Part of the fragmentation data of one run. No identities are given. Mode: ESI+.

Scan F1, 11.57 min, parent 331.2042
95.0915 9
121.0897 10
123.1197 7
138.1009 9
151.8624 10
189.7911 9
192.1013 10
192.9408 7
193.0846 10
197.8931 11
217.0732 10
223.0936 8
234.1523 8
248.1426 7
279.1469 9
289.7776 8
301.1628 11
309.2573 10
324.6558 9
324.7239 11
331.2081 100

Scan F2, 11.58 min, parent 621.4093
109.1023 33
117.0267 32
169.2006 36
226.9519 100
275.0915 35
282.3187 32
349.9984 34
380.2457 33
447.2531 33
485.3340 33
488.4594 32
499.2159 35
520.5793 49
522.4516 45
552.3344 35
552.3858 33
576.8777 33
617.4720 35
619.3692 55
619.4135 97
619.4821 43
619.6375 35

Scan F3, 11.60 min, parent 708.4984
109.0648 34
136.0549 37
155.1073 38
188.1084 35
200.1024 35
212.0616 42
217.1201 35
226.9476 100
299.9756 35
323.1512 44
325.3337 35
346.1847 35
406.2920 37
477.2762 39
495.2849 37
511.3936 37
607.3947 46
663.4573 88
665.4740 48
704.5187 76
705.4195 53
705.5076 43

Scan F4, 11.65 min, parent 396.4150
114.0958 67
123.0383 76
140.1460 57
165.1314 63
169.1311 57
177.0888 61
190.9779 57
221.1157 69
225.1083 59
238.1351 61
255.1300 63
293.0979 70
293.1627 57
294.3191 64
295.1972 67
298.3448 76
310.2179 70
311.3091 64
325.1338 66
335.1544 60
393.1962 64
394.2327 100

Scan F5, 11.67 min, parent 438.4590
101.0575 53
119.0858 51
123.0406 61
135.1192 52
144.1373 53
153.0598 51
194.0877 56
207.1696 52
237.1627 63
253.1472 53
289.2097 52
339.1382 64
369.2044 54
375.2801 57
376.2910 54
419.2491 55
432.1928 63
435.2585 76
435.3323 63
436.2789 53
436.3081 100
436.4566 78

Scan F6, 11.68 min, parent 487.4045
134.0363 29
158.9647 54
177.0810 30
183.0634 31
192.0661 31
216.9238 32
244.1220 31
353.1643 31
359.1931 30
373.1971 36
389.8427 31
399.2437 33
401.2585 44
401.3023 34
417.3604 39
431.1466 31
431.3767 49
485.2567 33
485.2908 62
485.3639 42
485.3877 44
487.4067 100

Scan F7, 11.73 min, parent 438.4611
95.0860 100
111.0844 56
122.0699 59
134.1100 70
137.0741 64
161.0912 71
165.0228 57
165.0926 61
178.1446 70
181.1242 60
191.1101 61
216.1717 60
241.1237 70
265.1064 68
281.1465 60
283.0486 65
307.3327 61
335.2202 83
376.2822 57
383.1711 57
436.2581 59
436.4557 73

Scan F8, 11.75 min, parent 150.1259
65.9015 12
80.0208 21
102.9389 20
106.0681 49
113.9025 21
119.0652 31
120.0586 4
120.0826 100
121.0766 26
121.9414 15
124.0893 32
132.0805 20
133.0749 22
134.0980 45
135.1045 19
138.0827 10
150.1255 24

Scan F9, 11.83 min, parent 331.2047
123.0470 7
149.0989 7
161.0707 7
163.0775 5
165.1325 6
172.1129 6
205.0861 5
205.1286 6
206.0706 5
215.1133 8
221.1125 6
229.1002 5
234.1710 6
248.1430 5
257.1429 5
263.9180 5
265.1092 5
271.1088 6
285.1449 7
315.1518 5
329.1957 14
331.2091 100

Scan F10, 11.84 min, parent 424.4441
97.0698 29
127.1137 28
137.0550 29
155.0679 27
158.1615 32
162.1435 35
172.1702 100
179.0992 29
187.2118 39
194.0846 28
220.1045 27
253.0675 29
263.1329 30
265.0995 29
267.1255 35
268.2229 38
277.1424 32
287.1616 29
292.1613 31
351.1766 28
379.1836 27
385.2850 30

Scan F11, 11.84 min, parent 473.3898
101.0433 21
131.1302 24
135.0009 23
172.1147 37
173.1432 22
206.1106 21
251.0389 22
254.9232 23
268.2913 21
271.1711 22
283.1620 26
331.2060 22
387.2996 29
401.1978 22
403.3243 37
407.1974 37
408.2007 23
431.2201 25
440.4066 22
471.3441 54
471.3858 25
473.3863 100

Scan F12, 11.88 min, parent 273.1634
106.0637 65
110.0775 78
123.0779 80
135.0009 100
135.9948 78
149.1377 67
160.1802 73
184.1174 86
185.1180 65
191.8864 88
198.1342 71
217.1321 37
227.1521 92
230.2040 80
238.1531 67
254.1546 90
257.2672 73
260.1324 65
267.7014 10

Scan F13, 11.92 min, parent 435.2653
109.1108 22
152.0734 22
186.1893 23
193.0905 41
251.1255 29
253.1409 23
263.1567 25
265.0996 24
267.1028 28
279.1873 27
289.1754 24
292.6856 23
335.1651 28
345.2722 36
362.2354 26
367.1892 25
373.2350 23
377.2415 23
417.3376 23
433.2680 93
433.3318 29
435.2591 100

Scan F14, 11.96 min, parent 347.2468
138.0310 82
175.0787 92
180.0701 69
181.1212 96
209.0844 100
213.1104 78
220.1547 80
231.1079 75
235.1038 88
261.1414 78
277.1424 82
284.1777 76
288.1337 71
289.1245 100
291.1212 75
301.1459 80
303.1768 80
329.1328 75
332.1946 82
345.1674 98
345.2158 94
345.2417 92

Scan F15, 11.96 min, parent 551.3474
137.0598 44
153.1309 47
189.0463 65
254.2855 100
265.1481 46
282.3102 61
284.2971 64
310.3192 46
318.2048 45
351.1952 45
445.3112 50
470.2592 53
506.5668 94
534.5679 45
548.3458 66
548.3785 66
548.5943 57
548.6741 50
549.2769 60
549.3564 71
549.4030 84
549.6348 63

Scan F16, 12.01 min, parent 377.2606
115.0819 53
130.1653 45
147.0401 39
158.9643 39
162.1103 38
164.0776 43
175.0442 50
187.0753 41
193.0847 77
227.2538 44
263.0872 42
265.1768 39
317.1831 61
319.1889 53
320.1848 43
323.1512 40
329.2044 38
332.2956 40
375.1382 44
375.1797 51
375.1879 47
375.2404 100

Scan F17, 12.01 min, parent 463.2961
130.9704 13
166.0645 13
199.1101 16
235.1268 16
251.2309 13
259.1442 13
277.1452 13
291.2351 20
321.1329 13
327.1179 14
333.2759 14
351.1760 17
375.2871 21
397.1609 14
401.2308 17
443.3494 17
460.3367 18
461.2619 34
461.2712 30
461.3142 27
461.3462 15
463.3001 100

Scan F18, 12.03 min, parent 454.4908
113.0626 45
123.9626 59
141.0921 49
163.0773 48
195.1366 40
198.2181 40
199.0962 41
208.1384 38
226.2525 70
228.2317 55
230.2479 37
254.2865 70
255.2884 75
281.1458 43
319.1780 37
333.1998 37
338.1628 37
346.2886 39
364.1997 41
416.7046 40
419.2640 46
452.4832 100

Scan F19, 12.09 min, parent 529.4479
120.9869 18
175.0338 19
205.0802 18
216.9268 21
226.9485 30
238.1961 19
257.1108 18
263.1262 18
294.9266 24
329.1687 29
434.4454 20
443.3328 31
443.3913 19
446.5466 19
471.2564 22
471.3018 19
526.3539 19
527.2545 18
527.3384 32
527.4409 49
527.6801 26
529.4422 100

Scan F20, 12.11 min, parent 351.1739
115.0736 15
124.0846 20
137.0996 15
153.0497 14
169.1206 17
179.0673 17
181.0811 16
194.0901 13
197.0516 13
207.0890 12
217.0472 14
223.0910 13
237.1500 12
247.0907 16
264.1412 14
289.1719 13
290.1475 17
293.1385 14
331.2014 14
333.1676 21
349.1511 13
349.1859 100

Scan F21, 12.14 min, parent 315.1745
99.0249 26
137.1393 87
139.0807 68
155.9666 85
160.1175 40
168.1464 89
173.0177 74
179.0302 51
189.0492 75
194.0959 58
195.1148 81
203.1101 91
218.1984 77
219.2050 77
222.1113 66
224.9948 68
245.1082 100
247.0565 60
255.7248 38
298.2417 51
300.2799 87
313.1519 60

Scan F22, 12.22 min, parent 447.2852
79.9940 24
107.9689 31
125.0554 26
151.0373 24
174.9314 21
175.0319 34
181.0822 22
221.1156 25
235.1308 23
237.1033 21
264.1607 22
277.1837 23
304.2418 23
329.1676 25
359.2926 28
385.3065 40
387.3115 23
403.9774 27
429.2656 24
445.2726 91
445.3320 100
445.3607 89

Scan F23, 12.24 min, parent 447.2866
108.0075 21
137.0227 19
163.0953 17
179.1210 19
195.0729 18
195.0979 18
259.1205 18
275.1745 18
293.1332 31
311.1542 19
373.1924 18
387.2134 24
389.2212 23
391.2021 19
395.1453 23
432.3078 19
445.2472 37
445.2635 47
445.2777 65
445.3269 72
445.3665 100
445.4432 23

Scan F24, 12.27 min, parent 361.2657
90.9733 28
122.0689 29
137.9914 26
139.0760 28
151.1108 38
155.0657 29
158.9655 100
163.0803 38
186.2194 29
207.0635 31
221.1128 31
226.9496 61
247.1504 28
249.2104 29
256.9454 31
281.8009 36
290.2834 28
301.2085 28
303.1606 28
303.1876 28
359.2079 31
361.2679 40

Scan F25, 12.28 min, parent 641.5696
124.9388 40
137.1393 46
186.1270 45
191.1045 38
205.0892 51
207.0979 50
263.1429 41
305.1836 39
335.2018 39
387.1669 40
447.3217 39
459.3651 49
467.2563 42
505.2969 41
605.9034 41
616.0723 40
639.3390 59
639.3982 100
639.4095 87
639.4620 76
639.5183 44
639.5627 83

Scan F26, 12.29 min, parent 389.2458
163.1085 6
177.0546 5
178.9918 6
216.1017 5
223.1005 7
233.1129 5
237.1383 7
249.1479 5
251.1941 5
256.0341 5
261.1453 6
263.2046 5
265.1070 5
280.1566 5
283.1561 5
319.2148 5
321.1566 5
322.2624 6
351.2298 6
387.2286 20
387.2782 5
389.2510 100

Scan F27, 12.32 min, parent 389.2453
122.9698 30
123.0868 35
149.0237 31
166.0864 30
178.1311 36
179.1100 31
203.0987 34
215.1308 34
225.9422 33
235.1315 31
236.1030 31
251.1211 53
291.1249 31
321.1765 51
331.1184 33
331.1819 31
331.2162 57
345.2420 34
373.2320 47
387.1797 87
387.2266 100
387.2834 61

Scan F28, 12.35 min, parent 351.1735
111.0819 53
121.0982 65
123.0416 76
139.0309 53
139.0755 58
181.0821 50
186.1237 56
195.1059 76
207.0370 60
211.0976 62
226.8519 53
249.1436 61
251.0731 57
263.1262 61
265.1411 58
275.1607 68
277.0988 50
287.1576 64
291.1580 93
293.1686 64
349.1275 51
349.1868 100

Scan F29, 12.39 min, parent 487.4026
123.0447 38
178.1258 43
191.0997 39
216.9221 69
221.1174 66
226.9574 39
238.1104 43
261.1454 40
265.1483 50
275.1218 59
277.1713 40
283.1053 40
287.2056 64
319.1217 40
391.2345 47
427.2595 52
429.2915 71
431.3519 58
441.1674 44
469.3391 39
485.2826 88
485.3959 100

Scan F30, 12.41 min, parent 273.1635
103.0134 100
109.0692 93
135.1166 77
147.1224 60
164.1060 98
173.1118 86
176.1443 79
179.1525 88
255.1965 95
258.1940 65
271.3088 84

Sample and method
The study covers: Acropora, Porites
Mass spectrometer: maXis
Preparation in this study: Tissue discs extracted in 70% methanol/30% water; Bruker maXis qTOF, water-acetonitrile gradient with 0.1% formic acid, 0.5 ml/min, positive mode data-dependent MS/MS.
Run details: transect sample: D; setting: Malden island; method: maXis qTOF positive mode; extract: 70% methanol; material: coral or algae tissue disc
Study: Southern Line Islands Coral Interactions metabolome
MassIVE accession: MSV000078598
